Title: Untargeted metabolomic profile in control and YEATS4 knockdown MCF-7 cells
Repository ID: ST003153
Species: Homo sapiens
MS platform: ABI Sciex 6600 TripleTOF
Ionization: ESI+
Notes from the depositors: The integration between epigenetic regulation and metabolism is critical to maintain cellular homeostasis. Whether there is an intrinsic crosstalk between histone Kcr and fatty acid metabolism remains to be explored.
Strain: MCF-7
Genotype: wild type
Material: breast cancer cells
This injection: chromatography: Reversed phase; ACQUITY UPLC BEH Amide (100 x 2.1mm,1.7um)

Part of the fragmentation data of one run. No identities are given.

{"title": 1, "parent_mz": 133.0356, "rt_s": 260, "mz_array": [41.040, 42.042, 43.055, 44.051, 44.980, 46.997, 56.051, 57.055, 58.062, 58.996, 61.012, 69.070, 70.074, 70.998, 72.003, 85.016, 86.098, 87.101], "intensity_array": [45, 30, 28, 99, 67, 10, 10, 17, 17, 10, 100, 17, 69, 13, 64, 10, 13, 64]}

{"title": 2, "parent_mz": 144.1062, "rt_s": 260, "mz_array": [43.956, 51.059, 51.944, 56.051, 57.053, 58.065, 58.980, 60.959, 70.078, 70.994, 74.065, 75.946, 84.084, 84.997, 87.033, 98.067, 101.877, 102.971], "intensity_array": [25, 21, 21, 50, 25, 75, 75, 50, 25, 25, 25, 50, 100, 25, 25, 25, 25, 100]}

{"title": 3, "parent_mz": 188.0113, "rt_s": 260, "mz_array": [54.987, 56.967, 70.067, 71.956, 72.083, 79.980, 81.998, 86.960, 91.057, 93.999, 95.975, 98.961, 100.080, 103.930, 118.069, 143.077, 144.085, 146.918], "intensity_array": [11, 16, 11, 11, 22, 11, 60, 11, 11, 11, 11, 11, 11, 16, 100, 47, 22, 16]}

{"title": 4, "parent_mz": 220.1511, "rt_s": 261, "mz_array": [57.034, 60.082, 85.030, 86.032, 87.035, 146.108], "intensity_array": [6, 14, 100, 58, 79, 4]}

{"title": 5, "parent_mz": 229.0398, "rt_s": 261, "mz_array": [54.983, 56.965, 70.066, 71.952, 81.998, 85.028, 86.034, 87.033, 90.056, 93.997, 98.958, 102.956, 103.926, 112.018, 118.951, 142.003, 146.923, 188.011], "intensity_array": [8, 74, 15, 12, 100, 23, 15, 26, 8, 15, 12, 27, 26, 8, 12, 41, 12, 12]}

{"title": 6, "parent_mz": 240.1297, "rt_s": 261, "mz_array": [56.964, 61.951, 73.033, 81.997, 86.099, 93.982, 98.978, 99.981, 103.929, 110.977, 112.058, 118.946, 120.023, 124.056, 124.941, 129.116, 137.081, 196.087], "intensity_array": [50, 25, 25, 50, 25, 25, 100, 50, 25, 25, 25, 25, 25, 25, 25, 25, 50, 50]}

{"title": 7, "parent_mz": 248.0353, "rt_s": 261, "mz_array": [56.965, 69.070, 71.954, 81.998, 82.996, 83.976, 86.959, 93.997, 98.978, 100.942, 102.956, 103.926, 109.992, 112.013, 118.951, 142.003, 188.007, 203.064], "intensity_array": [56, 7, 7, 100, 7, 10, 31, 18, 75, 7, 24, 15, 12, 10, 17, 62, 17, 10]}

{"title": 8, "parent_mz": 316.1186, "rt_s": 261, "mz_array": [98.976, 104.111, 105.116, 112.993, 183.002, 257.038], "intensity_array": [100, 22, 7, 10, 41, 4]}

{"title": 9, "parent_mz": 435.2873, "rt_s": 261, "mz_array": [85.030, 159.072, 218.148], "intensity_array": [11, 6, 100]}

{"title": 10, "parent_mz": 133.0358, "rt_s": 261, "mz_array": [40.028, 41.040, 42.044, 43.057, 44.050, 44.981, 46.997, 48.053, 49.013, 58.996, 61.012, 69.072, 70.077, 70.998, 72.006, 85.015, 86.100, 87.103], "intensity_array": [6, 24, 26, 8, 27, 59, 8, 4, 4, 21, 100, 8, 22, 19, 41, 8, 8, 34]}

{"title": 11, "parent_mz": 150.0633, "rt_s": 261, "mz_array": [56.051, 61.012, 74.026, 87.027], "intensity_array": [69, 100, 6, 5]}

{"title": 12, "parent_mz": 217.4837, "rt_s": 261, "mz_array": [57.034, 60.083, 85.030], "intensity_array": [3, 3, 100]}

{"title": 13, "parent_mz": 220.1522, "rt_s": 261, "mz_array": [57.034, 60.085, 85.030, 86.034, 87.035], "intensity_array": [4, 12, 100, 37, 65]}

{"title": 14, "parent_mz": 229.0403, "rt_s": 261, "mz_array": [54.985, 56.965, 71.953, 72.944, 81.999, 85.030, 86.034, 86.959, 93.997, 98.962, 100.939, 102.956, 103.925, 109.992, 115.988, 118.955, 139.989, 142.003], "intensity_array": [10, 92, 16, 13, 100, 13, 10, 23, 47, 10, 16, 29, 32, 10, 13, 13, 16, 58]}

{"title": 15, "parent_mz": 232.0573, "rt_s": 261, "mz_array": [56.050, 56.968, 60.086, 61.011, 81.998, 83.000, 85.030, 87.029, 94.016, 104.056, 111.009, 112.030, 126.043, 139.032, 142.003, 156.020, 184.055, 187.032], "intensity_array": [7, 7, 7, 42, 14, 55, 100, 7, 7, 14, 18, 18, 28, 18, 11, 14, 14, 18]}

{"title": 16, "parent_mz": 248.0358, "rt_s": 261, "mz_array": [54.985, 56.966, 79.980, 81.999, 83.975, 86.959, 93.997, 98.978, 100.938, 102.956, 103.929, 109.994, 112.010, 115.988, 118.951, 142.004, 144.018, 188.015], "intensity_array": [7, 80, 10, 100, 10, 12, 24, 69, 10, 47, 24, 10, 26, 12, 41, 70, 10, 45]}

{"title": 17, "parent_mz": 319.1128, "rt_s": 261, "mz_array": [56.967, 61.012, 71.953, 81.998, 83.979, 102.953, 109.991, 112.009, 115.993, 118.952, 119.924, 142.004, 144.023, 170.060, 179.031, 188.011, 206.024, 226.081], "intensity_array": [11, 4, 4, 16, 4, 20, 7, 6, 6, 6, 4, 13, 4, 6, 4, 100, 6, 4]}

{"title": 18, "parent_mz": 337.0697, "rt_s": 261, "mz_array": [56.965, 81.999, 102.954, 103.927, 110.979, 112.009, 118.949, 119.921, 142.003, 144.018, 188.011, 206.028, 337.069], "intensity_array": [10, 11, 13, 6, 4, 5, 5, 4, 13, 5, 100, 8, 3]}

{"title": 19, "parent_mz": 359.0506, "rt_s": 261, "mz_array": [61.015, 86.100, 87.102, 98.979, 102.953, 104.052, 181.954, 185.007, 214.961, 228.013, 240.999, 251.075, 256.005, 256.971, 257.972, 301.148, 319.171, 359.045], "intensity_array": [4, 4, 8, 8, 4, 8, 8, 8, 12, 8, 8, 8, 8, 12, 16, 12, 8, 100]}

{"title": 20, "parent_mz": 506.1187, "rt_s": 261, "mz_array": [41.987, 122.832, 135.100, 164.052, 193.997, 214.954, 255.848, 257.974, 301.121, 335.785, 344.061, 347.998, 357.046, 359.043, 375.073, 488.173, 504.570, 506.121], "intensity_array": [2, 2, 2, 2, 2, 2, 2, 2, 2, 2, 2, 2, 6, 4, 6, 4, 4, 100]}

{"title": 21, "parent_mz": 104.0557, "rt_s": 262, "mz_array": [44.051, 45.036, 58.067, 59.076, 60.084], "intensity_array": [31, 31, 69, 6, 100]}

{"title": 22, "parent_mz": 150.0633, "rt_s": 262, "mz_array": [56.051, 61.012, 74.027, 87.028], "intensity_array": [72, 100, 5, 4]}

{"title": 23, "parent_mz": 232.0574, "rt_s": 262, "mz_array": [56.051, 58.997, 60.085, 61.013, 74.025, 77.006, 82.998, 84.048, 85.029, 87.028, 102.060, 104.055, 111.005, 112.028, 113.010, 126.044, 139.029, 187.031], "intensity_array": [93, 3, 3, 100, 9, 3, 30, 4, 28, 14, 4, 6, 9, 7, 5, 19, 7, 8]}

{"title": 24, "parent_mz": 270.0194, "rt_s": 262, "mz_array": [56.966, 60.080, 79.982, 81.997, 85.992, 93.997, 102.952, 103.929, 104.111, 109.998, 112.009, 115.986, 118.950, 119.923, 142.004, 144.021, 188.015, 206.020], "intensity_array": [29, 4, 10, 27, 4, 9, 16, 8, 100, 8, 11, 8, 9, 8, 29, 11, 55, 5]}

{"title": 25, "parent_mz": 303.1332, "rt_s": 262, "mz_array": [56.965, 81.998, 86.105, 102.952, 104.109, 110.073, 142.004, 154.075, 156.018, 172.040, 188.011, 206.022, 207.105, 210.107, 243.050, 243.980, 257.123, 286.116], "intensity_array": [75, 100, 50, 50, 100, 50, 75, 75, 50, 75, 75, 50, 50, 75, 50, 50, 100, 50]}

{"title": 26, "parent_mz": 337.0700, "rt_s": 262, "mz_array": [56.965, 81.998, 102.954, 109.993, 112.007, 115.983, 118.950, 119.919, 142.004, 144.019, 188.013, 206.024, 292.044, 337.065], "intensity_array": [14, 12, 20, 4, 4, 8, 4, 5, 15, 3, 100, 5, 3, 3]}

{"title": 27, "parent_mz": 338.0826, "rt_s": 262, "mz_array": [56.964, 71.954, 72.962, 81.997, 82.999, 102.952, 114.955, 118.949, 142.006, 144.019, 150.062, 155.986, 169.998, 182.083, 183.089, 188.011, 189.014, 206.026], "intensity_array": [8, 6, 4, 8, 4, 11, 4, 6, 8, 4, 4, 4, 4, 4, 4, 100, 41, 4]}

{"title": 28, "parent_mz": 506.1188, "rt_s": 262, "mz_array": [98.979, 115.083, 181.880, 214.962, 255.962, 276.151, 279.710, 285.962, 302.715, 314.229, 328.001, 330.069, 332.014, 345.994, 357.045, 375.078, 488.166, 506.114], "intensity_array": [2, 2, 4, 6, 2, 2, 2, 2, 2, 2, 2, 4, 2, 4, 4, 4, 6, 100]}

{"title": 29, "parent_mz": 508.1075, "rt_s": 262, "mz_array": [172.045, 283.983, 319.158, 320.387, 343.057, 359.045, 360.097, 368.053, 376.241, 377.062, 377.272, 385.078, 403.393, 426.078, 446.879, 490.136, 506.117, 508.111], "intensity_array": [10, 5, 4, 4, 5, 25, 5, 5, 5, 5, 10, 5, 5, 5, 5, 20, 39, 100]}

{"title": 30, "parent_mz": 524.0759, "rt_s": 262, "mz_array": [82.898, 172.043, 178.890, 189.803, 243.958, 262.938, 273.342, 296.226, 312.940, 323.090, 339.306, 359.053, 375.075, 393.020, 490.127, 504.528, 506.114, 508.111], "intensity_array": [9, 17, 9, 9, 9, 9, 9, 9, 9, 9, 9, 26, 26, 17, 17, 17, 100, 26]}

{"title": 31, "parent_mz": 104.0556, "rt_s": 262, "mz_array": [44.051, 45.036, 58.067, 59.075, 60.084], "intensity_array": [32, 28, 71, 10, 100]}

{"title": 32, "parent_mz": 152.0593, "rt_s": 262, "mz_array": [56.050, 58.066, 60.083, 61.011, 63.007, 74.025, 89.022, 102.056, 104.111], "intensity_array": [66, 18, 26, 12, 100, 7, 7, 3, 4]}

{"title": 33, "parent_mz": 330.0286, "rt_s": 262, "mz_array": [56.049, 56.965, 60.999, 63.007, 77.944, 82.002, 84.048, 98.986, 142.004, 170.056, 185.001, 186.964, 188.013, 190.010, 198.985, 226.971, 247.085, 253.998], "intensity_array": [60, 40, 20, 80, 20, 20, 60, 40, 80, 40, 40, 40, 100, 40, 100, 40, 40, 40]}

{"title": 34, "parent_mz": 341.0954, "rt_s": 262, "mz_array": [65.037, 81.984, 87.960, 91.056, 98.979, 100.973, 104.109, 107.006, 107.924, 122.916, 154.938, 167.017, 172.948, 192.007, 196.948, 214.964, 258.970, 341.097], "intensity_array": [7, 7, 7, 7, 14, 7, 7, 7, 14, 7, 21, 14, 14, 21, 28, 100, 35, 14]}

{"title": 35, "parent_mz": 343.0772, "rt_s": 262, "mz_array": [56.965, 61.010, 97.030, 98.980, 102.970, 140.924, 154.938, 170.049, 171.058, 172.948, 184.018, 214.964, 240.999, 241.999, 256.146, 260.964, 285.128, 302.160], "intensity_array": [25, 25, 50, 75, 25, 25, 50, 75, 25, 75, 25, 50, 50, 100, 50, 100, 50, 75]}

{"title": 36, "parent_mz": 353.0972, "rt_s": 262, "mz_array": [56.964, 67.979, 81.998, 83.984, 102.955, 109.998, 142.006, 147.016, 160.044, 160.997, 186.025, 188.011, 198.987, 204.038, 206.018, 222.059, 312.073, 353.099], "intensity_array": [10, 8, 5, 5, 10, 5, 10, 25, 5, 5, 8, 66, 23, 100, 8, 8, 13, 10]}

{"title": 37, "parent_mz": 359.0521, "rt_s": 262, "mz_array": [56.967, 98.976, 126.953, 147.015, 150.065, 153.027, 155.075, 170.055, 183.000, 188.009, 204.042, 241.001, 256.979, 257.978, 284.128, 328.057, 339.078, 359.047], "intensity_array": [10, 15, 10, 10, 5, 5, 5, 10, 10, 25, 20, 10, 10, 15, 10, 10, 10, 100]}

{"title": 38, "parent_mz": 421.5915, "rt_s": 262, "mz_array": [94.956, 132.108, 142.039, 155.099, 199.014, 214.962, 223.004, 256.970, 257.980, 301.154, 339.071, 346.000, 347.075, 356.044, 359.066, 362.044, 378.715, 386.096], "intensity_array": [20, 20, 20, 20, 20, 20, 20, 20, 20, 20, 20, 20, 80, 100, 40, 20, 40, 20]}

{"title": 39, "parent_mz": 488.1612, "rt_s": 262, "mz_array": [67.053, 88.045, 99.950, 110.934, 188.015, 214.956, 232.941, 270.027, 271.153, 300.092, 323.082, 330.030, 337.065, 339.073, 346.002, 347.070, 348.081, 488.156], "intensity_array": [6, 6, 12, 6, 18, 6, 6, 6, 6, 6, 12, 18, 12, 24, 18, 12, 18, 100]}

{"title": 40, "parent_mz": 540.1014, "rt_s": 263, "mz_array": [49.020, 148.844, 150.064, 225.072, 230.105, 263.814, 285.848, 293.114, 330.986, 384.190, 389.007, 391.047, 393.017, 402.037, 405.980, 409.058, 488.147, 540.107], "intensity_array": [3, 3, 6, 3, 3, 3, 3, 3, 3, 3, 3, 3, 3, 3, 3, 3, 16, 100]}

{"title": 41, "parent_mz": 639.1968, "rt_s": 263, "mz_array": [277.800, 375.429, 409.323, 413.450, 417.101, 456.908, 475.506, 488.163, 490.149, 507.129, 508.095, 517.045, 519.015, 526.102, 540.104, 547.300, 564.246, 579.105], "intensity_array": [25, 25, 21, 21, 21, 25, 25, 25, 100, 25, 75, 25, 25, 25, 75, 25, 25, 75]}

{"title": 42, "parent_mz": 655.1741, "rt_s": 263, "mz_array": [56.048, 102.036, 116.018, 132.823, 172.211, 208.860, 248.066, 307.226, 332.793, 463.505, 490.133, 506.120, 508.101, 515.094, 524.086, 535.024, 542.098, 551.038], "intensity_array": [25, 25, 25, 25, 25, 25, 25, 25, 25, 25, 50, 100, 25, 25, 100, 25, 25, 25]}

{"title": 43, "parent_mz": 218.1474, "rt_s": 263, "mz_array": [60.083, 85.032], "intensity_array": [4, 100]}

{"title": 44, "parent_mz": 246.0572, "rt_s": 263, "mz_array": [85.030], "intensity_array": [100]}

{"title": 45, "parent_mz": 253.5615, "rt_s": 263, "mz_array": [56.969, 61.015, 71.952, 72.961, 78.021, 79.987, 81.997, 85.028, 98.957, 100.941, 103.927, 104.055, 109.992, 116.960, 170.049, 172.040, 179.031, 188.015], "intensity_array": [20, 20, 40, 40, 20, 40, 40, 20, 40, 20, 20, 60, 40, 20, 40, 40, 40, 100]}

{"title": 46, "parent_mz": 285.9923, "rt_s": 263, "mz_array": [56.968, 59.050, 67.985, 70.069, 81.997, 86.100, 102.960, 112.921, 147.015, 154.937, 156.952, 160.041, 172.948, 176.045, 184.946, 204.042, 223.084, 241.010], "intensity_array": [50, 25, 25, 25, 25, 50, 25, 50, 75, 75, 50, 50, 75, 50, 75, 100, 50, 75]}

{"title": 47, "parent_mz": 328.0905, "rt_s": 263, "mz_array": [81.997, 86.099, 87.099, 98.978, 104.056, 124.044, 132.106, 133.038, 150.057, 172.946, 188.017, 197.017, 198.967, 201.010, 206.022, 214.965, 226.071, 270.985], "intensity_array": [7, 7, 7, 7, 7, 7, 7, 7, 15, 7, 18, 7, 7, 7, 7, 100, 7, 15]}

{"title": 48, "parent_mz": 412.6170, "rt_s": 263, "mz_array": [66.931, 86.098, 122.162, 138.053, 188.015, 200.125, 204.038, 207.763, 214.961, 230.970, 237.073, 247.998, 248.847, 251.006, 312.071, 338.125, 347.070, 353.100], "intensity_array": [25, 25, 25, 25, 50, 25, 75, 25, 50, 25, 25, 25, 25, 25, 100, 50, 75, 75]}

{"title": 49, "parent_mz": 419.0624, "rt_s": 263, "mz_array": [71.087, 84.042, 85.107, 133.032, 140.921, 149.026, 153.107, 170.053, 188.017, 225.995, 227.989, 260.958, 270.012, 288.017, 359.075, 375.081, 378.016, 401.097], "intensity_array": [40, 20, 60, 40, 20, 60, 20, 20, 20, 20, 20, 40, 60, 40, 40, 40, 40, 100]}

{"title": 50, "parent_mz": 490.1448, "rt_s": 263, "mz_array": [56.051, 72.041, 104.056, 129.108, 133.094, 137.956, 141.914, 147.078, 149.077, 163.051, 170.020, 260.116, 332.046, 341.101, 346.000, 359.053, 361.259, 472.190], "intensity_array": [25, 25, 100, 50, 25, 25, 25, 25, 50, 25, 25, 50, 50, 50, 50, 50, 50, 50]}

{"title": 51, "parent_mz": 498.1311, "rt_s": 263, "mz_array": [47.036, 62.895, 67.001, 147.085, 152.146, 155.019, 176.071, 188.013, 256.977, 260.116, 298.090, 307.879, 331.869, 349.003, 399.129, 438.041, 490.131, 498.129], "intensity_array": [15, 15, 15, 15, 15, 15, 15, 15, 29, 15, 15, 15, 15, 15, 29, 29, 29, 100]}

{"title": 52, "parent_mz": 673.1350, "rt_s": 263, "mz_array": [108.007, 161.858, 214.759, 367.211, 376.029, 376.689, 393.015, 449.242, 498.129, 512.044, 524.075, 542.106, 575.634, 591.079, 613.113, 615.290, 643.220, 660.020], "intensity_array": [20, 20, 20, 20, 20, 20, 20, 20, 40, 20, 100, 40, 20, 20, 20, 20, 40, 20]}

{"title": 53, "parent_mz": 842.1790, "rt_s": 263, "mz_array": [101.849, 103.141, 306.699, 357.856, 441.714, 473.547, 479.170, 482.695, 514.251, 602.942, 650.103, 655.043, 673.144, 686.099, 693.144, 693.806, 701.542, 842.179], "intensity_array": [18, 18, 18, 18, 18, 18, 36, 18, 18, 18, 18, 18, 18, 18, 18, 18, 18, 100]}

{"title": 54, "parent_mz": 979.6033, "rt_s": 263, "mz_array": [67.896, 71.958, 81.092, 150.097, 207.791, 215.192, 241.246, 280.296, 316.208, 325.107, 329.141, 351.106, 353.771, 355.955, 371.863, 378.688, 382.925, 914.116], "intensity_array": [50, 50, 50, 50, 50, 50, 50, 50, 50, 50, 50, 50, 50, 50, 50, 50, 50, 100]}

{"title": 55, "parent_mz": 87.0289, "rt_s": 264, "mz_array": [40.057, 41.042, 42.037, 43.057, 44.051, 45.050, 46.998, 51.929, 55.084, 56.058, 57.062, 58.065, 58.996, 63.044, 70.994, 72.002, 74.899, 79.989], "intensity_array": [43, 100, 50, 50, 43, 50, 50, 43, 43, 43, 50, 50, 43, 43, 50, 50, 50, 50]}

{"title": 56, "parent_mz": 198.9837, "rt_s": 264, "mz_array": [40.964, 46.070, 54.990, 56.967, 57.936, 58.069, 71.952, 81.997, 82.999, 85.943, 97.002, 98.978, 99.979, 113.957, 115.070, 116.951, 126.972, 144.962], "intensity_array": [6, 6, 6, 19, 25, 6, 12, 6, 12, 12, 12, 100, 25, 6, 6, 19, 69, 19]}

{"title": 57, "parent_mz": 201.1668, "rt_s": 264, "mz_array": [54.989, 55.990, 56.967, 59.933, 72.046, 83.050, 92.063, 98.979, 100.078, 100.956, 111.003, 119.073, 120.083, 128.967, 141.046, 142.091, 146.955, 155.052], "intensity_array": [14, 7, 3, 7, 10, 40, 7, 100, 97, 10, 7, 33, 19, 7, 7, 7, 7, 30]}

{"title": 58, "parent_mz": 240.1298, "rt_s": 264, "mz_array": [45.037, 56.969, 73.031, 98.978, 99.979, 141.101, 160.929, 168.087, 170.027, 178.092, 179.088, 184.851, 187.990, 193.993, 194.105, 197.977, 198.981, 217.059], "intensity_array": [10, 10, 10, 100, 42, 10, 10, 10, 10, 10, 21, 10, 10, 10, 10, 10, 10, 10]}

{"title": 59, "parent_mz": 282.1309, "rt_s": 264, "mz_array": [54.989, 61.013, 73.027, 74.047, 86.099, 98.978, 103.927, 111.004, 115.042, 120.049, 134.102, 135.077, 139.027, 144.065, 150.083, 152.080, 159.011, 240.993], "intensity_array": [5, 5, 5, 5, 5, 81, 10, 5, 5, 5, 5, 5, 5, 5, 100, 5, 5, 19]}

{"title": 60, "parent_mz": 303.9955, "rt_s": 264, "mz_array": [69.077, 86.094, 98.979, 104.999, 120.031, 150.088, 154.932, 155.079, 173.077, 181.946, 182.968, 184.950, 200.946, 202.946, 226.997, 241.006, 244.066, 285.984], "intensity_array": [25, 25, 50, 50, 25, 50, 50, 50, 50, 50, 50, 50, 50, 100, 50, 50, 50, 75]}

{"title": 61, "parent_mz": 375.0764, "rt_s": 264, "mz_array": [43.071, 49.975, 66.913, 81.999, 84.082, 98.983, 102.025, 110.063, 116.913, 132.105, 146.853, 154.064, 171.112, 184.017, 246.002, 256.971, 274.021, 290.007], "intensity_array": [17, 17, 17, 17, 17, 17, 17, 17, 17, 17, 17, 17, 17, 17, 33, 100, 33, 33]}

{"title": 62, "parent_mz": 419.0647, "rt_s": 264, "mz_array": [60.048, 71.087, 85.104, 98.951, 107.937, 108.092, 149.036, 170.042, 227.989, 260.962, 288.017, 315.007, 328.040, 359.053, 375.054, 383.151, 401.102, 419.062], "intensity_array": [16, 33, 16, 16, 16, 16, 16, 16, 16, 33, 33, 33, 33, 49, 33, 33, 100, 65]}

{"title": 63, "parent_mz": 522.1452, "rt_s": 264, "mz_array": [113.138, 152.059, 154.979, 174.174, 288.015, 289.020, 298.825, 322.994, 330.948, 338.970, 359.029, 401.114, 402.102, 409.249, 419.013, 419.117, 462.024, 522.146], "intensity_array": [7, 7, 7, 7, 7, 7, 7, 7, 7, 7, 7, 14, 28, 7, 7, 7, 14, 100]}

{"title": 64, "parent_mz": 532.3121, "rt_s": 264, "mz_array": [86.104, 143.019, 150.067, 158.102, 175.128, 177.092, 245.110, 265.072, 271.191, 272.769, 285.233, 329.212, 401.116, 472.071, 472.190, 491.165, 522.156, 532.314], "intensity_array": [4, 13, 4, 4, 4, 4, 9, 4, 9, 4, 4, 4, 13, 9, 17, 9, 13, 100]}

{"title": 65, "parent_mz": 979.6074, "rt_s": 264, "mz_array": [103.000, 115.890, 143.125, 177.111, 180.920, 191.187, 194.019, 205.794, 255.852, 339.348, 369.971, 390.317, 401.097, 402.232, 414.500, 446.010, 532.308, 979.610], "intensity_array": [6, 6, 6, 6, 6, 6, 6, 6, 6, 6, 6, 6, 6, 6, 6, 6, 17, 100]}

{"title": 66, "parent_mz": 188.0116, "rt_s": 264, "mz_array": [55.057, 56.966, 72.082, 79.985, 81.999, 86.958, 91.056, 94.000, 98.962, 100.081, 103.926, 114.096, 115.057, 118.069, 142.073, 143.081, 146.066, 146.926], "intensity_array": [18, 45, 36, 18, 66, 18, 27, 27, 18, 18, 27, 27, 27, 100, 18, 36, 36, 27]}

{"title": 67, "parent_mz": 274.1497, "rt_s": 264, "mz_array": [44.051, 56.967, 82.005, 83.000, 86.066, 98.978, 100.026, 114.059, 124.058, 142.065, 153.081, 154.937, 156.044, 168.096, 170.027, 173.066, 186.104, 214.108], "intensity_array": [9, 5, 5, 5, 9, 100, 7, 7, 5, 5, 5, 5, 5, 12, 5, 5, 5, 11]}

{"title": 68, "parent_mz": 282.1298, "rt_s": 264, "mz_array": [61.014, 98.975, 124.092, 134.096, 150.079, 188.021, 198.086, 198.981, 204.040, 240.993, 270.064], "intensity_array": [5, 57, 5, 5, 100, 5, 5, 7, 5, 16, 5]}

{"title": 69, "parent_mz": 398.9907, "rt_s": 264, "mz_array": [73.081, 85.098, 98.985, 112.004, 150.081, 154.914, 184.942, 214.952, 224.093, 227.077, 229.043, 240.995, 250.101, 256.970, 268.022, 272.952, 286.043, 341.100], "intensity_array": [17, 8, 8, 8, 17, 8, 8, 8, 8, 8, 8, 8, 17, 100, 17, 8, 33, 25]}

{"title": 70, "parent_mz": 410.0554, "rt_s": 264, "mz_array": [86.098, 124.119, 129.906, 132.105, 167.032, 172.946, 180.985, 190.009, 204.042, 214.961, 215.963, 222.038, 238.013, 249.992, 252.051, 256.986, 328.047, 346.063], "intensity_array": [6, 3, 3, 6, 3, 3, 3, 3, 3, 26, 3, 6, 6, 3, 19, 3, 100, 12]}

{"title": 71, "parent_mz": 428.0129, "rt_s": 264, "mz_array": [136.934, 148.998, 188.015, 214.973, 238.004, 246.926, 252.067, 270.018, 270.920, 286.055, 287.163, 295.975, 296.955, 305.121, 308.032, 328.052, 346.003, 428.007], "intensity_array": [16, 16, 32, 16, 16, 16, 32, 100, 16, 32, 16, 16, 16, 16, 16, 89, 89, 32]}

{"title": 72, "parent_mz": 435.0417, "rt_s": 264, "mz_array": [72.083, 169.143, 214.961, 218.152, 221.214, 246.001, 252.123, 253.938, 269.174, 280.117, 285.969, 286.114, 287.983, 290.028, 304.135, 332.028, 350.066, 417.139], "intensity_array": [50, 50, 50, 50, 50, 50, 50, 50, 50, 50, 50, 50, 50, 50, 100, 100, 100, 100]}

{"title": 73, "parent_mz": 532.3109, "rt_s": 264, "mz_array": [86.095, 113.140, 143.023, 175.126, 217.103, 245.099, 261.998, 270.203, 271.179, 288.017, 303.971, 329.222, 342.197, 401.102, 417.082, 470.521, 472.175, 532.317], "intensity_array": [12, 6, 18, 18, 6, 12, 6, 6, 12, 6, 6, 6, 6, 24, 6, 12, 18, 100]}

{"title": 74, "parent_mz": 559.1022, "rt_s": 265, "mz_array": [40.067, 72.069, 173.061, 254.162, 285.062, 314.000, 328.009, 371.191, 400.984, 417.096, 425.279, 441.020, 454.925, 480.669, 482.016, 499.082, 532.310, 559.094], "intensity_array": [20, 20, 20, 20, 20, 20, 20, 20, 20, 20, 20, 20, 20, 20, 20, 40, 80, 100]}
